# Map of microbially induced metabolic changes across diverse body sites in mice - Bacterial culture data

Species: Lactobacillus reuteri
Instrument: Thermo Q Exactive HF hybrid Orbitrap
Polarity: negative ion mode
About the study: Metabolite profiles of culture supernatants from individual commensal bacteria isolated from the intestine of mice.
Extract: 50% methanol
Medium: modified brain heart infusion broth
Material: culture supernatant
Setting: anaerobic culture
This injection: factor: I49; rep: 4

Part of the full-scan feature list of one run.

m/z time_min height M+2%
245.971 3.24 1.6e4 -
88.800 3.24 1.6e4 -
89.249 3.24 1.5e4 -
269.024 3.24 1.2e4 -
110.035 3.25 4.3e4 -
187.021 3.25 2.1e4 -
144.959 3.27 1.1e5 -
189.949 3.27 1.0e5 -
142.928 3.27 1.0e5 -
139.944 3.27 5.9e4 -
256.936 3.27 4.7e4 -
236.816 3.27 4.6e4 -
186.954 3.27 4.2e4 -
356.861 3.27 4.1e4 -
89.019 3.27 3.9e4 -
89.017 3.27 3.4e4 -
400.887 3.27 2.4e4 -
295.735 3.27 2.4e4 -
297.732 3.27 2.3e4 -
146.927 3.27 2.2e4 -
251.921 3.27 1.9e4 -
353.134 3.27 1.9e4 -
145.926 3.27 1.9e4 -
280.079 3.27 1.6e4 -
145.959 3.27 1.4e4 -
191.019 3.27 1.3e4 -
181.939 3.27 1.3e4 -
245.848 3.27 1.2e4 -
299.729 3.27 1.2e4 -
218.102 3.28 8.7e4 -
214.107 3.28 5.4e4 -
244.847 3.28 5.1e4 -
201.858 3.28 5.0e4 -
312.835 3.28 4.5e4 -
235.819 3.28 3.1e4 -
194.905 3.28 2.8e4 -
343.892 3.28 2.2e4 -
128.928 3.28 1.7e4 -
115.943 3.28 1.7e4 -
288.873 3.28 1.4e4 -
202.856 3.28 1.4e4 -
232.824 3.28 1.3e4 -
199.850 3.28 1.2e4 -
89.040 3.29 4.6e4 -
198.863 3.29 1.9e4 -
182.988 3.29 1.8e4 -
89.017 3.30 3.4e4 -
100.926 3.30 2.8e4 -
115.897 3.30 1.4e4 -
139.944 3.32 5.2e4 -
190.947 3.32 2.4e4 -
351.786 3.32 1.5e4 -
332.085 3.32 1.2e4 -
100.952 3.33 4.1e4 -
89.017 3.33 3.0e4 -
230.102 3.33 2.7e4 -
261.063 3.33 2.2e4 -
263.102 3.33 2.1e4 -
250.107 3.33 2.0e4 -
226.032 3.33 1.2e4 -
204.050 3.35 5.0e4 -
89.030 3.35 3.2e4 -
89.031 3.35 3.1e4 -
353.134 3.35 2.2e4 -
411.879 3.35 1.4e4 -
451.181 3.35 1.2e4 -
167.055 3.36 4.1e4 -
323.084 3.36 3.0e4 -
310.103 3.36 2.8e4 -
309.108 3.36 2.7e4 -
337.100 3.36 2.5e4 -
279.058 3.36 1.8e4 -
293.074 3.36 1.4e4 -
227.936 3.36 1.3e4 -
180.012 3.36 1.2e4 -
113.926 3.37 1.1e5 -
100.914 3.37 4.3e4 -
325.139 3.37 1.6e4 -
243.043 3.37 1.6e4 -
437.166 3.37 1.3e4 -
144.891 3.37 1.2e4 -
167.082 3.37 1.2e4 -
89.019 3.38 3.4e4 -
318.069 3.38 1.6e4 -
229.118 3.38 1.3e4 -
349.789 3.39 1.8e4 -
89.017 3.41 2.9e4 -
199.977 3.41 2.0e4 -
209.066 3.41 1.6e4 -
169.097 3.42 1.2e4 -
250.071 3.43 2.5e4 -
89.017 3.43 2.4e4 -
89.018 3.44 2.4e4 -
213.888 3.44 2.1e4 -
325.100 3.44 1.6e4 -
298.941 3.46 1.1e5 -
109.999 3.46 3.2e4 -
121.981 3.46 3.0e4 -
89.031 3.46 2.5e4 -
170.045 3.46 1.2e4 -
329.134 3.47 7.6e4 -
243.097 3.47 6.9e4 -
212.055 3.47 4.0e4 -
89.019 3.47 3.3e4 -
231.966 3.47 1.5e4 -
115.943 3.47 1.3e4 -
157.025 3.48 2.7e4 -
316.737 3.49 1.0e5 -
226.829 3.49 6.4e4 -
224.802 3.49 5.2e4 -
89.030 3.49 3.8e4 -
158.045 3.49 2.1e4 -
380.712 3.49 1.4e4 -
226.801 3.50 2.4e4 -
289.742 3.50 1.9e4 -
249.807 3.50 1.7e4 -
266.063 3.51 3.7e4 -
89.040 3.53 1.0e5 -
89.040 3.53 4.2e4 -
287.745 3.53 1.5e4 -
351.079 3.53 1.4e4 -
240.134 3.54 5.1e4 -
144.045 3.54 2.0e4 -
96.960 3.55 4.2e4 -
160.061 3.55 4.0e4 -
151.025 3.55 2.2e4 -
89.031 3.55 2.0e4 -
330.165 3.55 1.5e4 -
115.897 3.55 1.3e4 -
276.111 3.55 1.2e4 -
98.949 3.56 2.9e4 -
59.996 3.56 2.2e4 -
89.030 3.57 2.4e4 -
89.017 3.57 2.3e4 -
96.960 3.58 6.6e4 -
124.954 3.58 3.1e4 -
346.103 3.58 1.5e4 -
362.134 3.59 1.7e4 -
243.080 3.59 1.5e4 -
274.118 3.59 1.4e4 -
89.009 3.60 9.7e4 -
229.951 3.60 8.4e4 -
129.019 3.60 6.4e4 -
220.064 3.60 4.4e4 -
93.009 3.60 1.9e4 -
215.885 3.60 1.5e4 -
330.075 3.60 1.3e4 -
441.149 3.60 1.2e4 -
100.915 3.61 2.3e4 -
227.959 3.61 1.2e4 -
174.076 3.62 3.3e4 -
241.972 3.64 7.7e4 -
117.928 3.64 5.5e4 -
102.019 3.64 5.3e4 -
232.931 3.64 4.7e4 -
100.952 3.64 2.7e4 -
238.020 3.64 1.8e4 -
258.108 3.65 3.3e4 -
89.017 3.65 1.9e4 -
180.878 3.65 1.7e4 -
89.040 3.66 7.1e4 -
311.085 3.66 5.0e4 -
174.040 3.66 3.3e4 -
263.124 3.66 3.2e4 -
272.103 3.66 2.5e4 -
284.087 3.66 2.1e4 -
107.025 3.67 3.4e4 -
399.150 3.67 3.2e4 -
318.108 3.67 1.9e4 -
257.030 3.67 1.7e4 -
137.891 3.67 1.4e4 -
373.171 3.67 1.2e4 -
379.134 3.68 6.5e4 -
306.069 3.68 2.5e4 -
100.914 3.68 2.3e4 -
155.082 3.68 2.1e4 -
289.103 3.68 1.8e4 -
343.022 3.68 1.3e4 -
235.048 3.68 1.3e4 -
353.155 3.68 1.3e4 -
285.105 3.68 1.2e4 -
94.004 3.69 7.8e4 -
267.059 3.69 4.5e4 -
144.959 3.69 3.8e4 -
221.053 3.69 2.2e4 -
89.031 3.69 1.9e4 -
396.000 3.69 1.9e4 -
200.069 3.69 1.7e4 -
298.996 3.69 1.5e4 -
422.116 3.69 1.4e4 -
415.043 3.69 1.4e4 -
241.057 3.69 1.3e4 -
108.020 3.69 1.3e4 -
236.041 3.70 3.6e4 -
224.055 3.70 2.4e4 -
338.095 3.70 1.6e4 -
245.092 3.70 1.2e4 -
219.012 3.70 1.2e4 -
152.022 3.71 3.8e4 -
245.971 3.71 2.1e4 -
89.030 3.71 2.1e4 -
138.055 3.71 1.7e4 -
196.072 3.71 1.4e4 -
199.123 3.71 1.2e4 -
182.045 3.71 1.2e4 -
89.040 3.72 8.9e4 -
236.092 3.72 7.2e4 -
135.894 3.72 4.9e4 -
231.043 3.72 1.7e4 -
89.009 3.73 1.0e5 -
155.034 3.73 7.5e4 -
250.950 3.73 7.3e4 -
263.038 3.73 2.9e4 -
278.872 3.73 2.2e4 -
398.101 3.73 1.7e4 -
316.113 3.73 1.6e4 -
223.033 3.73 1.5e4 -
296.955 3.73 1.4e4 -
339.896 3.73 1.2e4 -
184.022 3.74 7.9e4 -
306.093 3.74 4.3e4 -
222.810 3.74 3.8e4 -
255.059 3.74 3.1e4 -
119.036 3.74 2.2e4 -
206.066 3.74 1.6e4 -
290.049 3.74 1.5e4 -
256.962 3.74 1.5e4 -
244.022 3.74 1.5e4 -
367.149 3.74 1.4e4 -
165.041 3.74 1.3e4 -
270.978 3.74 1.2e4 -
156.027 3.74 1.2e4 -
138.017 3.75 4.6e4 -
215.959 3.75 3.9e4 -
276.875 3.75 1.8e4 -
259.985 3.75 1.7e4 -
89.031 3.75 1.7e4 -
265.075 3.75 1.6e4 -
162.022 3.75 1.4e4 -
90.029 3.77 1.4e4 -
317.124 3.77 1.2e4 -
89.019 3.78 1.8e4 -
93.009 3.79 5.8e4 -
244.849 3.79 1.5e4 -
246.846 3.79 1.4e4 -
257.818 3.79 1.2e4 -
215.103 3.80 4.3e4 -
231.076 3.80 3.0e4 -
173.993 3.80 2.2e4 -
89.039 3.81 7.5e4 -
89.008 3.83 5.4e4 -
266.826 3.83 2.3e4 -
285.054 3.83 1.4e4 -
151.947 3.83 1.3e4 -
93.009 3.84 7.8e4 -
148.007 3.84 3.2e4 -
249.807 3.84 2.6e4 -
116.920 3.86 1.1e5 -
160.841 3.86 2.8e4 -
198.076 3.86 1.3e4 -
247.108 3.86 1.2e4 -
147.029 3.86 1.2e4 -
93.045 3.87 1.1e5 -
283.102 3.87 5.2e4 -
270.941 3.87 3.1e4 -
230.066 3.87 2.7e4 -
267.856 3.87 2.6e4 -
227.959 3.87 2.3e4 -
176.874 3.87 2.1e4 -
309.173 3.87 1.7e4 -
159.077 3.88 1.1e5 -
89.040 3.88 1.0e5 -
312.191 3.88 5.8e4 -
89.008 3.88 3.2e4 -
229.047 3.88 2.4e4 -
299.033 3.88 2.2e4 -
89.031 3.88 1.7e4 -
269.853 3.88 1.6e4 -
193.071 3.88 1.5e4 -
261.090 3.88 1.3e4 -
353.199 3.88 1.2e4 -
179.878 3.88 1.2e4 -
89.018 3.89 1.6e4 -
89.031 3.90 1.3e4 -
156.066 3.91 2.9e4 -
325.118 3.91 2.3e4 -
246.064 3.91 1.3e4 -
256.093 3.92 5.2e4 -
293.178 3.92 3.7e4 -
290.862 3.92 3.2e4 -
300.119 3.92 3.1e4 -
196.097 3.92 2.6e4 -
313.868 3.92 2.1e4 -
216.821 3.92 1.5e4 -
251.851 3.92 1.4e4 -
208.851 3.92 1.4e4 -
158.900 3.93 1.1e5 -
199.880 3.93 9.9e4 -
289.831 3.93 8.2e4 -
206.854 3.93 7.8e4 -
155.906 3.93 5.2e4 -
229.860 3.93 4.0e4 -
183.847 3.93 4.0e4 -
262.833 3.93 3.6e4 -
239.827 3.93 2.9e4 -
169.989 3.93 2.6e4 -
285.839 3.93 2.6e4 -
201.926 3.93 2.5e4 -
268.821 3.93 2.4e4 -
259.901 3.93 2.2e4 -
214.934 3.93 2.1e4 -
274.857 3.93 2.0e4 -
89.040 3.95 6.6e4 -
245.817 3.95 3.3e4 -
236.894 3.95 2.5e4 -
185.844 3.95 2.4e4 -
203.905 3.95 2.2e4 -
121.913 3.95 1.7e4 -
97.968 3.95 1.7e4 -
343.081 3.95 1.5e4 -
242.854 3.95 1.4e4 -
258.923 3.95 1.2e4 -
182.873 3.96 2.8e4 -
187.072 3.97 6.4e4 -
276.053 3.97 4.0e4 -
229.118 3.97 1.5e4 -
114.056 3.97 1.2e4 -
265.147 3.98 8.6e4 -
216.087 3.98 4.2e4 -
90.028 3.98 1.4e4 -
264.086 3.98 1.3e4 -
128.071 3.98 1.2e4 -
113.035 3.99 5.5e4 -
249.807 3.99 4.4e4 -
157.871 3.99 4.1e4 -
184.072 3.99 4.0e4 -
238.032 3.99 2.5e4 -
143.046 3.99 2.5e4 -
89.030 3.99 2.0e4 -
89.008 3.99 2.0e4 -
277.103 3.99 1.4e4 -
136.862 3.99 1.3e4 -
89.008 4.00 8.9e4 -
146.045 4.00 4.8e4 -
213.888 4.00 2.3e4 -
227.959 4.00 1.4e4 -
232.974 4.01 5.3e4 -
292.081 4.01 3.3e4 -
184.061 4.01 2.8e4 -
178.920 4.01 2.7e4 -
247.108 4.01 2.2e4 -
148.979 4.01 1.7e4 -
352.150 4.01 1.6e4 -
477.102 4.01 1.6e4 -
145.061 4.01 1.4e4 -
101.924 4.01 1.2e4 -
183.933 4.02 1.0e5 -
116.920 4.02 1.0e5 -
339.118 4.02 4.3e4 -
134.865 4.02 2.6e4 -
226.801 4.02 2.4e4 -
248.059 4.02 2.2e4 -
89.019 4.02 2.2e4 -
246.846 4.02 1.9e4 -
285.063 4.02 1.5e4 -
334.103 4.02 1.3e4 -
295.092 4.04 1.0e5 -
61.988 4.04 8.7e4 -
241.972 4.04 8.5e4 -
224.802 4.04 7.5e4 -
201.801 4.04 6.7e4 -
387.164 4.04 6.3e4 -
318.736 4.04 5.4e4 -
146.982 4.04 5.2e4 -
173.962 4.04 3.6e4 -
364.150 4.04 2.3e4 -
257.818 4.04 2.1e4 -
136.862 4.04 2.0e4 -
102.056 4.04 1.9e4 -
310.095 4.04 1.9e4 -
255.821 4.04 1.8e4 -
198.807 4.04 1.7e4 -
320.124 4.04 1.6e4 -
157.050 4.04 1.4e4 -
257.113 4.05 4.0e4 -
144.959 4.05 3.9e4 -
162.838 4.05 2.7e4 -
219.076 4.05 2.3e4 -
97.931 4.05 2.3e4 -
227.959 4.05 1.8e4 -
226.799 4.05 1.5e4 -
89.008 4.06 8.3e4 -
195.811 4.06 3.8e4 -
183.040 4.06 3.6e4 -
292.093 4.06 2.0e4 -
287.745 4.06 1.5e4 -
314.171 4.06 1.2e4 -
89.040 4.07 6.3e4 -
314.134 4.07 1.6e4 -
89.031 4.07 1.2e4 -
